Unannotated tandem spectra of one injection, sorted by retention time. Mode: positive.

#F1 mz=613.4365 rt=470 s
99.0815 | 16; 115.0743 | 18; 115.1125 | 28; 117.0911 | 100; 135.1017 | 13; 155.0660 | 11; 173.1539 | 70; 175.1339 | 48; 192.1608 | 10; 215.1459 | 11; 231.1943 | 16; 233.1755 | 47; 252.1840 | 10; 255.1628 | 10; 291.2165 | 40; 313.2003 | 11; 349.2569 | 16; 366.1597 | 10; 369.2548 | 12; 407.3058 | 13; 429.2854 | 15; 487.3269 | 18

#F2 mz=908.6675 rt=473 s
101.0956 | 10; 115.0745 | 10; 115.1115 | 55; 116.1164 | 9; 117.0902 | 51; 118.0925 | 11; 173.1161 | 11; 173.1532 | 100; 174.1570 | 24; 175.1338 | 50; 191.1661 | 14; 231.1951 | 22; 233.1769 | 20; 234.1800 | 14; 249.2058 | 13; 289.2434 | 11; 291.2150 | 15; 349.2591 | 15; 350.2584 | 12; 425.3068 | 11; 483.3525 | 11; 640.4885 | 10

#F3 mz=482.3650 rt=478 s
81.0310 | 39; 115.0729 | 14; 115.1124 | 64; 116.1151 | 20; 117.0907 | 100; 133.0856 | 13; 173.1532 | 94; 174.1577 | 28; 175.1309 | 38; 231.1976 | 31; 232.1858 | 20; 233.1767 | 33; 255.1576 | 12; 289.2373 | 14; 291.2188 | 15; 307.2439 | 18; 309.2308 | 12; 365.2875 | 13; 369.2639 | 13; 407.2987 | 17; 429.2839 | 18; 430.2794 | 14

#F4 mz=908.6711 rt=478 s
101.0969 | 7; 115.0766 | 10; 115.1108 | 40; 116.1152 | 12; 117.0908 | 54; 118.0944 | 9; 173.1535 | 100; 174.1557 | 14; 175.1316 | 43; 177.1447 | 7; 231.1966 | 23; 232.1989 | 15; 233.1740 | 38; 247.1885 | 7; 289.2340 | 8; 290.2388 | 9; 291.2126 | 13; 292.2166 | 9; 307.2453 | 8; 349.2582 | 14; 407.3010 | 6; 773.5610 | 6

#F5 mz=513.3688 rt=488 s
81.0306 | 28; 115.0801 | 10; 115.1108 | 54; 117.0912 | 99; 159.1387 | 10; 173.1531 | 100; 174.1515 | 11; 175.1324 | 39; 177.1478 | 10; 185.1348 | 20; 214.1571 | 16; 215.1516 | 16; 231.1938 | 24; 233.1737 | 35; 249.2071 | 21; 255.1528 | 14; 291.2192 | 10; 369.2660 | 16; 371.2449 | 16; 372.2487 | 12; 487.3233 | 15; 503.3551 | 10

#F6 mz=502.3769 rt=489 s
97.0637 | 9; 99.0832 | 15; 101.0961 | 22; 101.1235 | 11; 115.0765 | 14; 115.1108 | 40; 115.1293 | 10; 117.0904 | 100; 118.0937 | 18; 146.9203 | 11; 159.1345 | 18; 173.1318 | 11; 173.1541 | 16; 174.1570 | 9; 175.1327 | 37; 176.1308 | 10; 233.1748 | 42; 234.1783 | 11; 291.2074 | 13; 324.8273 | 13; 349.2651 | 10; 426.3402 | 10

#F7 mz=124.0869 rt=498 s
101.5928 | 5; 124.0858 | 100

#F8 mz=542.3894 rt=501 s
81.0312 | 23; 101.0968 | 13; 115.1115 | 87; 116.1139 | 6; 117.0913 | 60; 135.1033 | 7; 173.1537 | 100; 174.1572 | 14; 175.1328 | 31; 185.1345 | 11; 214.1560 | 16; 231.1950 | 28; 233.1751 | 25; 249.2061 | 9; 289.2380 | 7; 291.2152 | 11; 311.2156 | 6; 371.2367 | 9; 387.2704 | 6; 429.2831 | 9; 445.3140 | 6; 487.3239 | 10

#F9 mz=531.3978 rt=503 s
87.0463 | 24; 99.0415 | 16; 101.0954 | 16; 115.0767 | 22; 115.1092 | 71; 116.1121 | 34; 117.0907 | 100; 173.1556 | 30; 174.1531 | 26; 175.1323 | 62; 194.1450 | 18; 197.1170 | 29; 233.1727 | 39; 234.1763 | 14; 247.0474 | 18; 251.1774 | 16; 291.2165 | 19; 299.9469 | 16; 350.2583 | 16; 407.3036 | 16; 499.2865 | 17; 531.3956 | 15

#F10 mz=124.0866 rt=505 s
123.0897 | 25; 123.9681 | 18; 124.0877 | 100

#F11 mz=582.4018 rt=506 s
99.0812 | 6; 115.0758 | 8; 115.1074 | 8; 159.1369 | 6; 173.1505 | 9; 214.1538 | 8; 232.1148 | 8; 233.1765 | 7; 249.0392 | 6; 255.1448 | 8; 273.1607 | 7; 289.2435 | 6; 331.1884 | 6; 389.2549 | 7; 447.2973 | 8; 489.3468 | 7; 543.4001 | 8; 571.7695 | 7; 579.1264 | 12; 579.6513 | 8; 580.0948 | 8; 582.4004 | 100

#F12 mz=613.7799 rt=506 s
81.0306 | 19; 99.0782 | 8; 101.0971 | 14; 115.0742 | 19; 115.1115 | 47; 117.0906 | 100; 118.0950 | 6; 135.1011 | 9; 159.1366 | 6; 173.1536 | 61; 174.1548 | 10; 175.1337 | 69; 176.1350 | 8; 186.1212 | 6; 231.1943 | 17; 233.1741 | 51; 234.1775 | 8; 249.2041 | 7; 291.2177 | 24; 309.2271 | 7; 349.2586 | 9; 611.4178 | 6

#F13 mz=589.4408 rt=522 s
99.0779 | 19; 101.0974 | 20; 115.0762 | 29; 115.1112 | 53; 117.0909 | 71; 135.1058 | 20; 173.1527 | 87; 174.0704 | 19; 175.0913 | 22; 175.1335 | 100; 175.1625 | 21; 231.1935 | 33; 232.2000 | 31; 233.1745 | 63; 289.2445 | 33; 291.2163 | 33; 309.2303 | 19; 349.2567 | 33; 480.8774 | 20; 483.3704 | 22; 489.3383 | 23; 587.5551 | 31

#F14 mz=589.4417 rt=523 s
115.0738 | 22; 115.1121 | 57; 116.1123 | 19; 117.0907 | 100; 157.1308 | 20; 173.1537 | 31; 174.1459 | 22; 175.1325 | 69; 175.1569 | 24; 176.1349 | 21; 231.2022 | 20; 233.1790 | 58; 263.1299 | 22; 381.1521 | 20; 407.2927 | 27; 407.3208 | 22; 425.2999 | 26; 487.3395 | 25; 580.2285 | 21; 582.6247 | 20; 583.3652 | 19; 587.5515 | 50

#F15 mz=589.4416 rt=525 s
115.1115 | 17; 117.0902 | 100; 173.1527 | 22; 175.1298 | 46; 184.8874 | 18; 231.2022 | 18; 233.1695 | 18; 234.1975 | 17; 367.2535 | 19; 369.1909 | 19; 371.2448 | 20; 389.2544 | 18; 420.8882 | 14; 505.3205 | 16; 525.5110 | 24; 525.8443 | 21; 575.0545 | 17; 582.4564 | 16; 582.6102 | 21; 586.9540 | 32; 587.5598 | 21; 587.6587 | 18

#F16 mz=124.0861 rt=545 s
123.0961 | 15; 124.0718 | 21; 124.0875 | 100; 124.1390 | 28

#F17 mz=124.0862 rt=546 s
108.0409 | 10; 124.0868 | 100

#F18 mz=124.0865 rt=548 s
123.0917 | 15; 124.0353 | 14; 124.0869 | 100; 124.1168 | 16

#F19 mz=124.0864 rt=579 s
123.0914 | 20; 124.0881 | 100; 124.1343 | 27; 124.2075 | 6

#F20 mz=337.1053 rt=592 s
107.9684 | 12; 184.8877 | 8; 221.0750 | 11; 242.8587 | 9; 243.8559 | 9; 277.0651 | 7; 322.1624 | 9; 334.7507 | 10; 335.1553 | 9; 335.2139 | 12; 337.1030 | 100

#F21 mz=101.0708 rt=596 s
83.3513 | 3; 101.0707 | 100

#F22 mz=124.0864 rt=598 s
107.0618 | 7; 124.0867 | 100

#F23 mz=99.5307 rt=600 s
79.0169 | 76; 84.9478 | 13; 85.9326 | 25; 87.9921 | 26; 88.0226 | 100; 88.9849 | 21; 90.9475 | 21; 96.9949 | 23; 97.0124 | 35; 97.0291 | 91; 98.0016 | 31

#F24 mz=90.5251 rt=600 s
79.0161 | 31; 83.0387 | 25; 88.0232 | 100

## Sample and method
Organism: Homo sapiens
Acquired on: maXis
Study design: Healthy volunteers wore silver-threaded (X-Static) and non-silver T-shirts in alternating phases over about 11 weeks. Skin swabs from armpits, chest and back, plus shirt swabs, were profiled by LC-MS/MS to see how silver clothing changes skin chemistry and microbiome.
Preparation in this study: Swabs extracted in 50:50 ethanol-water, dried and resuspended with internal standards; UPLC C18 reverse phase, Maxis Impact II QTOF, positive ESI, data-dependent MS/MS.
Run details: material: skin swab, upper back; time: Week 5; method: reverse phase C18, positive ESI, Maxis Impact II; clinical group: healthy
Dataset: Lululemon clothes study
